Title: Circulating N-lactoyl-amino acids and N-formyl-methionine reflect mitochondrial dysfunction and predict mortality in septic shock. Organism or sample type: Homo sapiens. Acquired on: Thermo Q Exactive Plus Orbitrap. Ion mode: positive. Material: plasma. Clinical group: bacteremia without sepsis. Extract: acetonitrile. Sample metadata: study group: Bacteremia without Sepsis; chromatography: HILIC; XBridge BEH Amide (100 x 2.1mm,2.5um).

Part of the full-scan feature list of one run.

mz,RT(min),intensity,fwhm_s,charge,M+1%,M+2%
115.075,4.43,1.4e5,7,-,-,-
319.165,4.43,4.3e4,5,-,-,-
158.081,4.43,3.9e4,14,-,-,-
259.069,4.43,2.8e4,5,-,-,-
80.049,4.45,6.4e5,31,1,8,-
221.045,4.45,1.9e5,6,-,-,-
199.063,4.45,1.5e5,7,-,-,-
205.155,4.45,1.4e5,7,-,-,-
82.065,4.45,9.4e4,7,-,-,-
70.073,4.45,7.4e4,6,-,-,-
267.059,4.45,6.6e4,16,-,-,-
319.116,4.45,6.4e4,5,-,-,-
143.082,4.45,4.9e4,17,-,-,-
175.119,4.45,4.2e4,12,-,-,-
495.237,4.45,3.6e4,7,-,-,-
74.024,4.45,3.6e4,10,-,-,-
397.200,4.45,3.5e4,7,-,-,-
468.237,4.45,3.3e4,8,-,-,-
122.081,4.47,8.4e5,10,-,-,-
176.066,4.47,5.0e5,8,1,7,-
159.149,4.47,4.7e5,11,-,-,-
928.922,4.47,4.7e5,6,1,28,24
172.097,4.47,2.2e5,6,-,-,-
152.068,4.47,1.9e5,6,-,-,-
218.092,4.47,1.6e5,33,-,-,-
88.870,4.47,1.3e5,10,-,-,-
501.199,4.47,1.0e5,14,-,-,-
189.123,4.47,7.3e4,10,-,-,-
128.107,4.47,7.2e4,18,-,-,-
821.825,4.47,6.9e4,11,-,-,-
221.112,4.47,5.1e4,10,-,-,-
145.076,4.47,4.9e4,16,-,-,-
142.123,4.47,4.9e4,14,-,-,-
90.644,4.47,4.7e4,6,-,-,-
97.065,4.47,4.7e4,19,-,-,-
137.071,4.47,4.7e4,11,-,-,-
127.050,4.47,4.5e4,16,-,-,-
583.254,4.47,4.2e4,11,-,-,-
178.123,4.47,4.1e4,16,-,-,-
270.024,4.47,3.7e4,7,-,-,-
528.198,4.47,3.7e4,12,-,-,-
454.162,4.47,3.6e4,12,-,-,-
599.235,4.47,3.1e4,13,-,-,-
192.123,4.49,6.6e5,6,-,-,-
120.081,4.49,6.4e5,5,-,-,-
88.076,4.49,4.9e5,10,-,-,-
157.975,4.49,2.2e5,54,-,-,-
155.010,4.49,1.7e5,5,-,-,-
353.192,4.49,1.4e5,7,-,-,-
129.102,4.49,1.3e5,8,-,-,-
98.071,4.49,9.6e4,17,-,-,-
255.091,4.49,9.2e4,16,-,-,-
186.112,4.49,8.3e4,7,-,-,-
162.112,4.49,7.4e4,12,-,-,-
89.071,4.49,6.8e4,82,-,-,-
98.984,4.49,6.7e4,6,-,-,-
873.776,4.49,4.8e4,7,-,-,-
446.135,4.49,4.2e4,11,-,-,-
164.071,4.49,3.9e4,11,-,-,-
204.087,4.51,6.8e5,8,1,10,-
104.071,4.51,3.4e5,17,-,-,-
857.802,4.51,2.5e5,10,1,18,40
75.055,4.51,2.4e5,8,-,-,-
188.176,4.51,2.4e5,18,-,-,-
430.161,4.51,2.2e5,14,1,22,-
186.076,4.51,2.0e5,7,-,-,-
138.055,4.51,1.7e5,7,-,-,-
128.071,4.51,1.5e5,8,-,-,-
162.076,4.51,1.3e5,8,-,-,-
951.911,4.51,1.2e5,6,1,42,-
230.139,4.51,1.0e5,6,-,-,-
99.067,4.51,9.7e4,14,-,-,-
73.076,4.51,9.4e4,17,-,-,-
126.055,4.51,8.6e4,10,-,-,-
884.821,4.51,8.5e4,10,-,-,-
492.143,4.51,8.2e4,7,-,-,-
883.825,4.51,7.0e4,8,-,-,-
202.994,4.51,5.9e4,17,-,-,-
191.081,4.51,5.5e4,11,-,-,-
116.082,4.51,5.3e4,13,-,-,-
115.050,4.51,5.2e4,10,-,-,-
263.056,4.51,5.2e4,11,-,-,-
136.062,4.51,4.4e4,16,-,-,-
905.806,4.51,4.2e4,5,-,-,-
122.071,4.51,4.1e4,6,-,-,-
141.983,4.51,4.1e4,14,-,-,-
258.069,4.51,3.9e4,5,-,-,-
117.066,4.51,3.6e4,17,-,-,-
363.148,4.51,3.5e4,5,-,-,-
112.076,4.51,2.6e4,12,-,-,-
213.160,4.51,2.6e4,13,-,-,-
175.058,4.53,9.0e5,6,1,6,-
146.081,4.53,9.0e5,6,-,-,-
260.053,4.53,6.7e5,8,1,11,6
102.055,4.53,6.4e5,7,-,-,-
114.055,4.53,6.3e5,6,-,-,-
189.073,4.53,5.4e5,6,-,-,-
168.063,4.53,4.3e5,5,-,-,-
132.066,4.53,3.8e5,6,-,-,-
359.124,4.53,2.9e5,11,1,13,-
118.123,4.53,2.8e5,17,-,-,-
154.047,4.53,2.1e5,5,-,-,-
125.071,4.53,1.8e5,11,-,-,-
147.022,4.53,1.3e5,5,-,-,-
187.058,4.53,1.1e5,5,-,-,-
188.049,4.53,1.1e5,5,-,-,-
101.071,4.53,1.1e5,81,-,-,-
146.980,4.53,1.0e5,56,-,-,-
116.107,4.53,7.1e4,18,-,-,-
217.118,4.53,6.4e4,5,-,-,-
89.035,4.53,5.9e4,7,-,-,-
96.044,4.53,4.6e4,17,-,-,-
102.988,4.53,4.5e4,5,-,-,-
165.076,4.53,4.3e4,5,-,-,-
130.159,4.53,4.3e4,16,-,-,-
87.046,4.53,3.9e4,7,-,-,-
154.061,4.53,3.7e4,10,-,-,-
172.072,4.53,3.1e4,6,-,-,-
403.151,4.53,2.9e4,12,-,-,-
249.061,4.53,2.8e4,6,-,-,-
478.215,4.53,2.7e4,6,-,-,-
158.118,4.55,5.2e5,6,-,-,-
85.028,4.55,5.1e5,6,-,-,-
979.907,4.55,3.5e5,7,1,27,-
144.066,4.55,3.3e5,7,-,-,-
148.043,4.55,2.7e5,5,-,-,-
243.139,4.55,2.4e5,6,-,-,-
151.058,4.55,2.3e5,6,-,-,-
162.014,4.55,2.2e5,5,-,-,-
87.026,4.55,2.0e5,6,-,-,-
220.151,4.55,1.6e5,5,-,-,-
240.120,4.55,1.1e5,5,-,-,-
204.044,4.55,1.1e5,6,-,-,-
159.065,4.55,9.0e4,6,-,-,-
386.124,4.55,8.3e4,7,-,-,-
375.098,4.55,6.8e4,10,-,-,-
123.084,4.55,6.4e4,11,-,-,-
457.161,4.55,5.0e4,10,-,-,-
117.102,4.55,4.5e4,12,-,-,-
206.067,4.55,3.8e4,18,-,-,-
175.985,4.55,3.6e4,7,-,-,-
196.004,4.55,3.4e4,13,-,-,-
227.079,4.55,2.7e4,12,-,-,-
200.128,4.57,6.5e5,6,1,10,-
246.095,4.57,6.2e5,5,-,-,-
228.117,4.57,5.1e5,5,-,-,-
247.079,4.57,1.8e5,4,-,-,-
219.027,4.57,1.6e5,5,-,-,-
102.037,4.57,1.5e5,6,-,-,-
262.038,4.57,1.2e5,8,-,-,-
195.113,4.57,1.2e5,6,-,-,-
224.113,4.57,1.1e5,5,-,-,-
151.055,4.57,9.0e4,5,-,-,-
219.136,4.57,8.2e4,7,-,-,-
251.981,4.57,8.1e4,5,-,-,-
276.025,4.57,7.4e4,5,-,-,-
306.002,4.57,7.3e4,6,-,-,-
134.031,4.57,7.2e4,5,-,-,-
288.087,4.57,7.1e4,12,-,-,-
234.015,4.57,6.7e4,5,-,-,-
165.013,4.57,6.3e4,5,-,-,-
103.050,4.57,5.8e4,8,-,-,-
156.077,4.57,5.1e4,16,-,-,-
330.098,4.57,5.1e4,13,-,-,-
234.087,4.57,4.9e4,11,-,-,-
334.137,4.57,4.7e4,11,-,-,-
261.077,4.57,4.2e4,8,-,-,-
147.118,4.59,8.2e4,5,-,-,-
418.025,4.61,4.7e5,6,1,17,-
561.073,4.61,4.3e5,7,-,-,-
519.088,4.61,3.1e5,5,-,-,-
390.009,4.61,3.0e5,5,-,-,-
563.069,4.61,2.4e5,8,-,-,-
396.043,4.61,2.3e5,6,-,-,-
335.217,4.61,2.0e5,5,-,-,-
367.149,4.61,1.9e5,7,-,-,-
389.132,4.61,1.5e5,12,-,-,-
433.998,4.61,1.3e5,10,-,-,-
373.170,4.61,7.9e4,12,-,-,-
440.007,4.63,3.9e5,8,-,-,-
74.096,4.63,3.6e5,57,-,-,-
338.236,4.63,2.7e5,6,-,-,-
532.093,4.63,1.7e5,6,-,-,-
503.615,4.63,1.7e5,6,-,-,-
260.149,4.63,1.6e5,6,-,-,-
455.980,4.63,1.2e5,7,-,-,-
140.064,4.63,1.1e5,11,-,-,-
585.117,4.63,1.0e5,7,-,-,-
87.055,4.63,6.5e4,7,-,-,-
314.147,4.63,5.5e4,42,-,-,-
395.152,4.63,5.1e4,13,-,-,-
352.244,4.65,4.8e5,5,-,-,-
258.144,4.65,3.3e5,6,-,-,-
374.226,4.65,2.8e5,5,-,-,-
334.159,4.65,2.2e5,7,-,-,-
261.181,4.65,2.0e5,5,-,-,-
525.095,4.65,1.1e5,8,-,-,-
598.211,4.65,1.1e5,5,-,-,-
471.561,4.65,6.9e4,5,-,-,-
93.021,4.65,5.4e4,27,-,-,-
